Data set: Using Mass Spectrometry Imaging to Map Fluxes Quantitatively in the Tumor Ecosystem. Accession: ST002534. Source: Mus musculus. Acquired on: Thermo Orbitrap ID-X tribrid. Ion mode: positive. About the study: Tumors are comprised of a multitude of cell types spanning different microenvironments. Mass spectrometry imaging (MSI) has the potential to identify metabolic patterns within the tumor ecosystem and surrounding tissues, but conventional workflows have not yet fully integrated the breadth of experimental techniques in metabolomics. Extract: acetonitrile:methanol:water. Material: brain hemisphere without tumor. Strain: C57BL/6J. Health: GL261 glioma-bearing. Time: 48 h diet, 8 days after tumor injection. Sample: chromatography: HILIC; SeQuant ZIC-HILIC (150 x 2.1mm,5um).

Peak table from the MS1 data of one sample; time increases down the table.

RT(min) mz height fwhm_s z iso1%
5.65 222.149 4.2e3 19 - -
5.65 365.105 3.9e3 13 - -
5.65 191.091 3.9e3 17 - -
5.65 162.076 3.8e3 7 - -
5.65 147.080 3.7e3 15 - -
5.65 423.183 3.5e3 17 - -
5.65 226.102 3.3e3 9 - -
5.65 168.069 3.2e3 19 - -
5.65 178.123 3.2e3 15 - -
5.65 236.977 2.8e3 9 - -
5.68 175.108 6.3e4 8 1 9
5.68 234.077 5.9e4 24 1 10
5.68 295.151 4.6e4 9 - -
5.68 127.073 4.6e4 20 - -
5.68 267.092 3.8e4 9 - -
5.68 80.049 3.3e4 23 - -
5.68 265.085 3.3e4 9 - -
5.68 294.148 2.8e4 9 - -
5.68 293.145 2.0e4 9 - -
5.68 296.155 2.0e4 9 - -
5.68 138.091 2.0e4 26 - -
5.68 130.159 2.0e4 17 - -
5.68 221.003 2.0e4 15 - -
5.68 268.095 1.6e4 11 - -
5.68 203.086 1.5e4 24 - -
5.68 312.105 1.3e4 22 - -
5.68 266.089 1.0e4 11 - -
5.68 292.141 9.2e3 9 - -
5.68 269.099 8.7e3 9 - -
5.68 290.100 8.7e3 9 - -
5.68 123.080 7.7e3 22 - -
5.68 84.081 7.7e3 15 - -
5.68 290.135 7.2e3 11 - -
5.68 325.108 6.5e3 7 - -
5.68 206.154 6.2e3 9 - -
5.68 112.076 6.2e3 15 - -
5.68 763.598 5.7e3 30 - -
5.68 111.055 5.6e3 22 - -
5.68 369.134 5.6e3 9 - -
5.68 200.128 5.5e3 9 - -
5.68 651.567 5.3e3 21 - -
5.68 365.174 5.2e3 9 - -
5.68 152.071 5.1e3 26 - -
5.68 229.118 4.9e3 23 - -
5.68 110.071 3.8e3 21 - -
5.68 118.122 3.6e3 13 - -
5.68 172.097 3.0e3 15 - -
5.71 579.112 1.9e4 11 - -
5.71 391.111 1.4e4 11 - -
5.71 158.154 1.4e4 9 - -
5.71 270.102 1.2e4 9 - -
5.71 176.128 1.2e4 8 - -
5.71 297.158 1.0e4 9 - -
5.71 198.076 9.5e3 11 - -
5.71 132.066 8.4e3 15 - -
5.71 310.098 8.2e3 17 - -
5.71 250.051 7.7e3 18 - -
5.71 578.108 4.9e3 8 - -
5.74 574.095 2.1e4 11 1 28
5.74 259.045 1.5e4 11 - -
5.74 117.066 1.2e4 11 - -
5.74 188.070 8.0e3 18 - -
5.74 427.378 7.3e3 21 - -
5.74 88.076 7.0e3 18 - -
5.74 389.104 6.1e3 8 - -
5.74 391.961 5.0e3 11 - -
5.74 451.928 4.7e3 8 - -
5.74 330.131 4.0e3 15 - -
5.74 166.072 3.4e3 17 - -
5.74 110.060 3.3e3 11 - -
5.77 123.055 7.5e4 74 - -
5.77 176.128 3.5e4 8 - -
5.77 469.938 1.3e4 13 - -
5.77 126.066 1.1e4 10 - -
5.77 369.126 9.6e3 10 - -
5.77 205.068 8.5e3 17 - -
5.77 83.060 7.6e3 10 - -
5.77 474.894 6.6e3 11 - -
5.77 584.128 6.1e3 11 - -
5.77 269.107 5.9e3 17 - -
5.77 189.087 5.3e3 21 - -
5.77 82.048 4.5e3 12 - -
5.77 109.076 4.2e3 17 - -
5.77 263.125 4.0e3 8 - -
5.77 179.085 3.8e3 10 - -
5.77 372.136 3.6e3 8 - -
5.77 315.114 3.6e3 19 - -
5.77 748.527 3.1e3 11 - -
5.81 271.101 5.6e4 13 - -
5.81 91.028 2.7e4 6 - -
5.81 213.073 1.3e4 17 - -
5.81 247.129 1.3e4 12 1 21
5.81 370.130 1.2e4 12 - -
5.81 268.090 8.0e3 10 - -
5.81 365.113 7.3e3 10 - -
5.81 371.133 6.1e3 10 - -
5.81 368.122 5.5e3 10 - -
5.81 259.129 4.7e3 8 - -
5.81 80.024 3.6e3 21 - -
5.84 130.159 1.9e4 15 - -
5.84 270.097 1.2e4 15 - -
5.84 176.971 1.1e4 10 - -
5.84 269.094 1.0e4 19 - -
5.84 385.120 9.7e3 6 - -
5.84 134.081 9.3e3 15 - -
5.84 88.076 8.9e3 13 - -
5.84 93.045 8.7e3 13 - -
5.84 172.116 8.1e3 10 - -
5.84 406.132 7.7e3 8 - -
5.84 188.070 5.6e3 10 - -
5.84 547.915 5.0e3 11 - -
5.84 198.124 4.9e3 8 - -
5.84 189.106 4.4e3 10 - -
5.84 222.097 3.7e3 10 - -
5.84 456.883 3.3e3 10 - -
5.87 126.066 2.5e4 11 - -
5.87 168.077 2.3e4 10 - -
5.87 388.139 2.0e4 11 - -
5.87 193.120 1.8e4 10 - -
5.87 191.113 1.6e4 10 - -
5.87 192.116 1.5e4 11 - -
5.87 95.060 1.3e4 13 - -
5.87 393.156 1.3e4 10 - -
5.87 596.217 1.0e4 11 - -
5.87 290.080 1.0e4 11 - -
5.87 274.187 8.9e3 8 - -
5.87 237.123 8.9e3 8 - -
5.87 601.234 8.2e3 8 - -
5.87 394.159 6.2e3 10 - -
5.87 248.035 6.0e3 10 - -
5.87 257.149 4.4e3 17 - -
5.87 188.103 3.8e3 10 - -
5.90 233.113 7.4e4 9 1 24
5.90 237.127 7.1e4 9 - -
5.90 236.123 5.0e4 11 - -
5.90 389.142 2.5e4 11 - -
5.90 121.086 1.1e4 15 - -
5.90 221.103 9.1e3 9 - -
5.90 190.977 8.2e3 8 - -
5.90 89.060 7.3e3 13 - -
5.90 74.096 7.1e3 21 - -
5.90 148.002 6.8e3 8 - -
5.90 220.100 6.6e3 12 - -
5.90 199.180 6.0e3 10 - -
5.90 124.087 5.0e3 24 - -
5.90 97.065 3.7e3 21 - -
5.93 148.004 6.5e4 14 - -
5.93 127.073 3.5e4 16 - -
5.93 252.144 2.1e4 13 - -
5.93 174.087 1.7e4 8 - -
5.97 245.080 4.9e4 11 - -
5.97 170.058 3.2e4 13 - -
5.97 158.154 1.3e4 15 - -
5.97 133.063 8.8e3 26 - -
5.97 170.118 7.1e3 17 - -
6.00 74.059 6.9e4 7 - -
6.00 620.124 3.0e4 11 - -
6.00 398.033 2.9e4 12 - -
6.02 495.110 6.0e4 11 - -
6.02 348.057 5.9e4 7 - -
6.02 174.087 5.8e4 7 - -
6.02 431.064 5.6e4 9 - -
6.02 108.010 5.2e4 14 - -
6.02 194.085 4.9e4 13 - -
6.02 352.077 4.9e4 7 - -
6.02 127.024 4.0e4 9 - -
6.02 351.073 4.0e4 7 - -
6.02 144.066 3.5e4 7 - -
6.02 745.139 2.9e4 11 - -
6.02 563.172 2.5e4 7 - -
6.02 126.016 2.4e4 9 - -
6.02 562.168 2.1e4 7 - -
6.05 251.031 6.1e4 7 - -
6.05 126.017 5.4e4 10 - -
6.05 126.016 4.0e4 5 - -
6.05 700.150 2.9e4 10 - -
6.05 87.017 2.5e4 9 - -
6.08 603.117 7.6e4 12 - -
6.08 473.085 6.7e4 9 - -
6.08 848.128 6.7e4 9 - -
6.08 728.132 6.5e4 9 - -
6.08 127.019 5.8e4 10 - -
6.08 365.094 5.5e4 10 - -
6.08 478.102 5.3e4 5 - -
6.08 876.110 4.9e4 9 - -
6.08 695.134 4.6e4 7 - -
6.08 378.047 4.4e4 10 - -
6.08 345.078 3.2e4 10 - -
6.11 853.146 4.1e4 9 - -
6.11 241.129 2.6e4 9 - -
6.14 287.116 5.0e4 10 - -
6.20 115.050 7.6e4 7 - -
6.22 132.038 6.6e4 19 - -
6.25 264.143 8.0e4 7 - -
6.25 132.089 7.9e4 17 - -
6.25 132.062 7.7e4 14 - -
6.25 132.030 6.1e4 14 - -
6.25 132.121 5.3e4 12 - -
6.25 132.532 4.8e4 15 - -
6.28 132.039 7.3e4 15 - -
